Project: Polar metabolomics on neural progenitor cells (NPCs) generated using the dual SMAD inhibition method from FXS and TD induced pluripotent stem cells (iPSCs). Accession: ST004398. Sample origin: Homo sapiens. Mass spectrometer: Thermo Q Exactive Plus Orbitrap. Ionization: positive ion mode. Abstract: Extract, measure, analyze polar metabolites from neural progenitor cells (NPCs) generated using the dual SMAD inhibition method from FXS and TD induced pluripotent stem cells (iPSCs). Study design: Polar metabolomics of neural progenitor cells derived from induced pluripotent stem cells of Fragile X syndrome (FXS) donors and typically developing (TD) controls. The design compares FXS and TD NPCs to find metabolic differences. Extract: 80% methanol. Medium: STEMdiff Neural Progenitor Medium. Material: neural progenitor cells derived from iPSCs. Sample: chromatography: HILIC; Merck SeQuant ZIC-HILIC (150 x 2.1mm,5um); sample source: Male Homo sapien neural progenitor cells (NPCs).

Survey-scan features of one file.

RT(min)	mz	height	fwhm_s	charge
6.33	84.045	1.5e6	6	-
6.35	189.123	3.7e6	14	1
6.35	127.050	2.7e6	13	1
6.35	86.097	1.3e6	33	-
6.40	72.081	1.4e7	6	1
6.42	118.086	3.9e7	11	1
6.47	72.081	1.3e7	13	1
6.47	88.076	2.5e6	7	-
6.50	284.099	2.6e6	13	1
6.52	306.081	2.7e6	17	1
6.52	152.057	2.3e6	16	1
6.52	322.055	1.0e6	16	-
6.57	116.071	4.1e8	6	-
6.57	354.169	2.3e6	17	1
6.61	74.097	2.9e6	10	-
6.61	116.063	1.0e6	11	-
6.61	116.078	8.9e5	16	-
6.64	70.066	1.1e7	8	-
6.64	72.081	2.4e6	7	-
6.64	130.159	2.3e6	244	-
6.64	157.097	1.9e6	16	1
6.64	104.107	8.5e5	8	-
6.66	116.071	7.7e8	13	1
6.66	117.074	4.5e7	16	1
6.66	71.069	2.2e6	16	-
6.66	160.034	1.7e6	14	1
6.66	368.166	1.3e6	8	1
6.66	97.076	8.7e5	11	-
6.68	115.466	7.5e5	16	-
6.68	116.681	7.3e5	11	-
6.71	116.074	3.7e6	16	-
6.71	116.084	1.3e6	11	-
6.71	116.110	8.0e5	16	-
6.73	189.123	1.0e6	13	1
6.76	234.077	1.3e6	80	-
6.78	136.076	4.3e6	13	1
6.78	118.075	1.9e6	8	-
6.78	226.045	1.2e6	14	-
6.78	119.049	8.9e5	13	-
6.80	182.081	2.0e7	14	1
6.80	165.055	4.3e6	14	1
6.80	123.044	1.5e6	13	1
6.83	88.076	2.6e6	18	-
6.83	147.044	8.5e5	14	-
6.85	123.041	9.5e5	45	-
6.90	72.081	2.4e6	18	-
6.92	122.081	3.4e6	6	-
6.94	87.045	5.6e6	7	1
6.97	131.118	1.5e6	17	-
7.02	122.081	5.3e6	6	1
7.06	162.112	8.0e7	13	1
7.06	123.041	1.2e6	20	-
7.06	128.954	8.2e5	24	-
7.09	146.118	1.6e8	17	1
7.09	87.045	1.3e7	16	1
7.09	147.121	1.2e7	17	1
7.11	88.076	2.8e6	11	-
7.11	104.071	1.3e6	60	-
7.13	173.092	1.8e6	13	1
7.13	146.112	1.1e6	14	-
7.13	113.108	9.2e5	73	-
7.13	146.112	9.1e5	14	-
7.13	89.108	7.2e5	41	-
7.16	72.081	2.6e6	11	-
7.16	198.089	2.2e6	11	1
7.18	74.097	3.4e6	26	-
7.18	147.022	2.1e6	7	-
7.18	385.128	8.5e5	13	1
7.23	88.076	2.7e6	48	-
7.23	98.072	7.4e5	19	-
7.25	166.053	1.3e6	11	1
7.25	123.041	1.1e6	9	1
7.32	269.039	7.9e5	11	-
7.35	123.055	3.8e6	40	-
7.35	247.058	2.5e6	11	1
7.35	344.091	9.6e5	10	1
7.37	205.068	3.8e6	7	1
7.37	255.101	9.4e5	10	1
7.42	214.091	9.0e5	27	1
7.44	304.086	1.2e6	11	1
7.44	287.060	8.5e5	11	-
7.47	182.048	7.3e5	9	-
7.49	183.086	1.1e6	14	1
7.49	267.137	7.2e5	11	1
7.54	219.097	1.6e6	17	1
7.56	338.050	7.3e5	10	-
7.59	713.067	1.0e6	10	1
7.59	711.070	8.5e5	10	1
7.61	160.060	2.1e6	9	1
7.61	401.159	1.1e6	17	1
7.61	142.050	1.0e6	9	-
7.63	178.071	5.0e7	9	1
7.63	247.140	2.6e6	14	1
7.63	252.108	2.3e6	10	1
7.63	302.071	2.3e6	7	-
7.63	274.092	2.3e6	10	1
7.63	132.066	2.2e6	10	-
7.63	114.055	2.0e6	9	1
7.63	96.045	1.6e6	9	1
7.63	282.118	1.5e6	10	1
7.63	308.091	1.0e6	19	1
7.66	212.095	2.0e7	31	-
7.66	310.113	2.6e6	9	1
7.66	380.112	1.4e6	10	1
7.66	239.139	1.1e6	30	1
7.66	292.103	1.0e6	9	1
7.68	102.055	3.5e6	6	-
7.68	205.068	7.7e5	9	-
7.68	222.035	6.8e5	9	-
7.73	74.061	7.1e6	6	-
7.73	332.095	8.7e5	10	-
7.75	72.081	2.5e6	20	-
7.75	234.077	1.8e6	13	1
7.75	144.066	8.3e5	16	-
7.75	89.108	7.4e5	9	-
7.77	90.055	2.0e6	4	-
7.77	162.076	1.7e6	11	-
7.80	120.066	6.6e7	11	1
7.80	102.055	1.2e7	10	1
7.80	74.061	1.0e7	6	1
7.80	217.062	1.9e6	10	-
7.80	213.098	1.9e6	34	-
7.80	164.029	1.4e6	14	-
7.80	251.124	1.3e6	10	-
7.80	219.134	7.3e5	11	-
7.80	84.045	7.2e5	18	-
7.82	132.070	2.9e6	14	-
7.82	195.080	1.8e6	7	-
7.82	114.066	1.8e6	6	-
7.82	335.095	9.7e5	11	-
7.85	132.061	1.8e6	6	-
7.85	359.156	7.1e5	11	1
7.87	90.055	2.8e7	6	-
7.87	132.071	5.7e6	11	-
7.87	132.083	2.9e6	13	-
7.87	132.066	2.9e6	8	-
7.87	132.092	1.3e6	14	-
7.87	132.029	9.7e5	10	-
7.89	129.066	1.1e7	4	-
7.89	74.061	5.3e6	7	-
7.89	336.087	1.1e6	8	-
7.89	132.817	1.0e6	13	-
7.92	132.077	9.9e8	13	1
7.92	133.080	4.3e7	13	1
7.92	133.074	1.0e7	13	1
7.92	280.092	8.7e6	10	1
7.92	114.066	5.0e6	11	1
7.92	131.342	1.0e6	7	-
7.94	74.097	3.5e6	46	-
7.94	263.146	3.3e6	10	1
7.94	104.107	3.1e6	10	-
7.94	296.066	1.3e6	11	-
7.94	389.179	1.0e6	8	-
7.94	106.087	8.5e5	21	-
7.94	87.079	7.2e5	8	-
7.96	258.110	1.7e8	11	1
7.96	362.083	1.6e6	11	-
7.96	284.106	1.5e6	11	-
7.96	132.085	1.1e6	16	-
7.96	132.819	8.0e5	8	-
7.99	90.055	6.6e7	10	1
7.99	83.061	5.2e6	7	1
7.99	132.063	7.3e5	6	-
8.01	129.066	5.9e7	10	1
8.03	178.071	1.5e7	10	1
8.03	331.111	2.1e6	8	-
8.03	405.209	1.2e6	10	-
8.06	309.129	5.1e6	11	1
8.06	348.070	4.1e6	11	1
8.06	113.108	1.3e6	55	-
8.08	101.071	3.5e6	4	-
8.10	84.045	5.4e7	6	-
8.10	170.058	1.6e6	14	-
8.13	130.044	2.4e6	14	-
8.13	147.060	1.4e6	13	-
8.15	131.053	2.7e7	8	-
8.15	686.098	1.4e6	17	1
8.15	144.982	8.3e5	24	-
8.15	278.065	8.2e5	18	-
8.15	272.080	7.1e5	10	-
8.17	110.027	1.8e7	10	1
8.17	664.116	1.4e7	14	1
8.17	130.046	3.0e6	7	-
8.17	92.017	1.5e6	11	-
8.17	147.093	1.2e6	11	-
8.17	80.050	8.4e5	15	-
8.17	229.118	7.2e5	11	-
8.20	171.076	2.4e7	14	1
8.20	332.561	4.7e6	11	2
8.20	123.055	4.1e6	17	1
8.20	102.055	3.4e6	13	-
8.20	146.093	2.0e6	13	-
8.20	112.040	7.5e5	13	-
8.22	147.076	8.0e8	14	1
8.22	130.050	6.7e8	14	1
8.22	84.045	1.3e8	14	1
8.22	148.080	4.5e7	14	1
8.22	101.071	1.4e7	14	1
8.22	148.073	7.1e6	13	1
8.22	131.118	5.0e6	8	1
